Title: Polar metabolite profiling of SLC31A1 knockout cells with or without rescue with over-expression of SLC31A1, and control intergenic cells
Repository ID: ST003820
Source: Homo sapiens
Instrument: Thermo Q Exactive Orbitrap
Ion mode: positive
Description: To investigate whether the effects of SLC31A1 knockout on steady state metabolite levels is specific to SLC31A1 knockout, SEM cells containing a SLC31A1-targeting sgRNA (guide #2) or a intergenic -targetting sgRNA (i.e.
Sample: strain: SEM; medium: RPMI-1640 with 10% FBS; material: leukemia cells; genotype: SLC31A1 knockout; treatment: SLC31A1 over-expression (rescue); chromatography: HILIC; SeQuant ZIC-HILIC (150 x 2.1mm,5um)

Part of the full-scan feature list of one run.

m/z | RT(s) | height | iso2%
630.072 | 618 | 1.4e6 | -
114.066 | 618 | 6.5e5 | -
166.063 | 618 | 5.5e5 | -
212.043 | 618 | 4.9e5 | -
625.116 | 618 | 3.8e5 | -
114.111 | 618 | 3.1e5 | -
262.092 | 618 | 2.4e5 | -
124.040 | 618 | 2.3e5 | -
120.065 | 619 | 3.0e6 | -
205.082 | 619 | 2.3e6 | -
138.055 | 619 | 2.0e6 | -
405.010 | 619 | 1.2e6 | -
422.036 | 619 | 9.4e5 | -
360.150 | 619 | 6.9e5 | -
757.090 | 619 | 6.6e5 | -
212.139 | 619 | 5.4e5 | -
652.054 | 619 | 3.9e5 | -
132.077 | 619 | 3.6e5 | -
332.157 | 619 | 2.5e5 | -
388.181 | 621 | 1.2e6 | -
270.045 | 621 | 7.5e5 | -
324.059 | 621 | 6.4e5 | -
325.113 | 621 | 5.9e5 | -
166.064 | 621 | 5.1e5 | -
508.188 | 621 | 4.5e5 | -
163.060 | 621 | 4.0e5 | -
167.068 | 621 | 3.2e5 | -
325.043 | 621 | 2.8e5 | -
381.079 | 622 | 1.1e6 | -
343.124 | 622 | 6.8e5 | -
119.090 | 622 | 3.8e5 | -
615.155 | 622 | 3.4e5 | -
289.103 | 622 | 3.2e5 | -
273.254 | 622 | 2.1e5 | -
204.098 | 624 | 5.2e5 | -
167.045 | 624 | 4.6e5 | -
118.079 | 624 | 3.8e5 | -
126.055 | 624 | 3.4e5 | -
217.082 | 624 | 3.3e5 | -
260.053 | 624 | 2.9e5 | -
260.088 | 624 | 2.9e5 | -
139.050 | 624 | 2.5e5 | -
249.108 | 624 | 2.4e5 | -
397.165 | 624 | 2.3e5 | -
176.067 | 624 | 2.1e5 | -
86.060 | 626 | 4.9e5 | -
276.191 | 626 | 2.6e5 | -
140.126 | 626 | 2.6e5 | -
200.164 | 626 | 2.1e5 | -
222.051 | 627 | 4.3e5 | -
233.113 | 627 | 4.0e5 | -
492.009 | 627 | 3.3e5 | -
243.061 | 627 | 2.9e5 | -
262.151 | 627 | 2.3e5 | -
171.040 | 629 | 2.4e6 | -
158.154 | 629 | 6.3e5 | -
194.118 | 629 | 6.2e5 | -
868.139 | 629 | 3.1e5 | -
230.066 | 629 | 2.8e5 | -
255.009 | 629 | 2.4e5 | -
253.043 | 629 | 2.3e5 | -
232.093 | 629 | 2.0e5 | -
144.982 | 630 | 2.5e6 | -
276.119 | 630 | 1.7e6 | -
191.066 | 630 | 1.3e6 | -
428.177 | 630 | 3.4e5 | -
255.065 | 630 | 2.8e5 | -
304.114 | 630 | 2.2e5 | -
155.129 | 630 | 2.1e5 | -
275.087 | 632 | 1.2e6 | -
231.061 | 632 | 9.1e5 | -
155.081 | 632 | 6.1e5 | -
162.112 | 632 | 4.9e5 | -
192.087 | 632 | 4.1e5 | -
173.056 | 632 | 3.0e5 | -
78.055 | 632 | 2.8e5 | -
207.124 | 632 | 2.6e5 | -
276.071 | 632 | 2.6e5 | -
193.134 | 632 | 2.5e5 | -
149.055 | 632 | 2.3e5 | -
172.108 | 632 | 2.1e5 | -
254.087 | 634 | 2.4e6 | -
235.092 | 634 | 1.2e6 | -
381.100 | 634 | 8.6e5 | -
211.071 | 634 | 4.8e5 | -
160.060 | 634 | 4.2e5 | -
178.071 | 634 | 3.5e5 | -
112.039 | 634 | 3.5e5 | -
210.061 | 634 | 3.3e5 | -
218.066 | 634 | 2.9e5 | -
317.098 | 634 | 2.7e5 | -
279.119 | 634 | 2.4e5 | -
204.134 | 634 | 2.3e5 | -
307.114 | 634 | 2.1e5 | -
490.240 | 634 | 2.0e5 | -
349.054 | 635 | 3.6e5 | -
277.103 | 635 | 3.5e5 | -
261.121 | 635 | 2.0e5 | -
137.046 | 635 | 2.0e5 | -
224.076 | 637 | 2.0e6 | -
209.003 | 637 | 6.9e5 | -
142.050 | 637 | 6.7e5 | -
278.087 | 637 | 6.4e5 | -
249.045 | 637 | 5.9e5 | -
260.077 | 637 | 5.6e5 | -
232.140 | 637 | 4.6e5 | -
231.011 | 637 | 3.4e5 | -
240.050 | 637 | 2.9e5 | -
252.993 | 637 | 2.7e5 | -
274.975 | 637 | 2.2e5 | -
232.045 | 637 | 2.1e5 | -
176.092 | 637 | 2.0e5 | -
226.034 | 637 | 2.0e5 | -
236.076 | 638 | 1.3e6 | -
190.107 | 638 | 1.3e6 | -
233.077 | 638 | 8.9e5 | -
284.098 | 638 | 8.6e5 | -
142.026 | 638 | 5.7e5 | -
245.077 | 638 | 4.9e5 | -
215.066 | 638 | 4.8e5 | -
117.102 | 638 | 4.8e5 | -
202.082 | 638 | 4.8e5 | -
122.081 | 638 | 3.5e5 | -
296.098 | 638 | 3.5e5 | -
400.145 | 640 | 3.1e6 | 3
382.135 | 640 | 1.3e6 | -
110.071 | 640 | 1.2e6 | -
262.103 | 640 | 9.1e5 | -
187.071 | 640 | 6.2e5 | -
180.087 | 640 | 5.9e5 | -
171.149 | 640 | 4.9e5 | -
164.055 | 640 | 3.9e5 | -
116.107 | 640 | 2.6e5 | -
177.087 | 640 | 2.6e5 | -
169.097 | 640 | 2.3e5 | -
482.997 | 640 | 2.1e5 | -
221.077 | 642 | 1.1e6 | -
204.050 | 642 | 5.1e5 | -
219.098 | 643 | 5.1e5 | -
186.040 | 643 | 2.0e5 | -
158.092 | 645 | 4.0e5 | -
504.965 | 645 | 2.6e5 | -
338.076 | 646 | 9.2e5 | -
76.076 | 646 | 6.6e5 | -
314.108 | 646 | 3.1e5 | -
127.050 | 646 | 2.6e5 | -
150.998 | 646 | 2.5e5 | -
522.203 | 646 | 2.2e5 | -
167.082 | 646 | 2.1e5 | -
263.087 | 648 | 3.1e6 | -
218.125 | 648 | 6.3e5 | -
242.077 | 648 | 3.9e5 | -
183.040 | 648 | 3.3e5 | -
199.035 | 648 | 2.8e5 | -
142.948 | 648 | 2.2e5 | -
336.023 | 648 | 2.1e5 | -
475.096 | 648 | 2.0e5 | -
335.074 | 650 | 1.7e6 | -
260.197 | 650 | 6.2e5 | -
293.098 | 650 | 5.7e5 | -
712.080 | 650 | 5.6e5 | -
501.030 | 650 | 5.4e5 | -
323.109 | 650 | 3.5e5 | -
357.056 | 650 | 3.1e5 | -
228.050 | 650 | 3.1e5 | -
291.119 | 650 | 2.1e5 | -
766.701 | 651 | 6.6e5 | -
205.045 | 651 | 5.2e5 | -
472.166 | 651 | 4.9e5 | -
213.051 | 651 | 3.5e5 | -
231.061 | 653 | 1.5e6 | -
248.088 | 653 | 7.6e5 | -
192.050 | 653 | 7.5e5 | -
712.151 | 653 | 4.6e5 | -
104.071 | 654 | 3.3e6 | -
171.040 | 654 | 3.0e6 | -
184.048 | 654 | 2.9e6 | -
223.075 | 654 | 2.1e6 | -
248.077 | 654 | 6.0e5 | -
141.066 | 654 | 4.4e5 | -
290.146 | 654 | 4.3e5 | -
906.009 | 654 | 3.9e5 | -
125.000 | 654 | 3.2e5 | -
272.088 | 654 | 2.7e5 | -
161.056 | 654 | 2.3e5 | -
176.055 | 654 | 2.3e5 | -
618.074 | 656 | 3.6e6 | -
154.097 | 656 | 3.1e6 | -
823.763 | 656 | 1.3e6 | -
706.656 | 656 | 1.0e6 | -
618.450 | 656 | 9.7e5 | -
205.155 | 656 | 6.6e5 | -
830.342 | 656 | 4.3e5 | -
389.130 | 656 | 3.9e5 | -
258.072 | 656 | 3.8e5 | -
106.086 | 656 | 3.6e5 | -
988.113 | 656 | 3.0e5 | -
288.082 | 656 | 3.0e5 | -
170.058 | 656 | 2.9e5 | -
273.072 | 656 | 2.6e5 | -
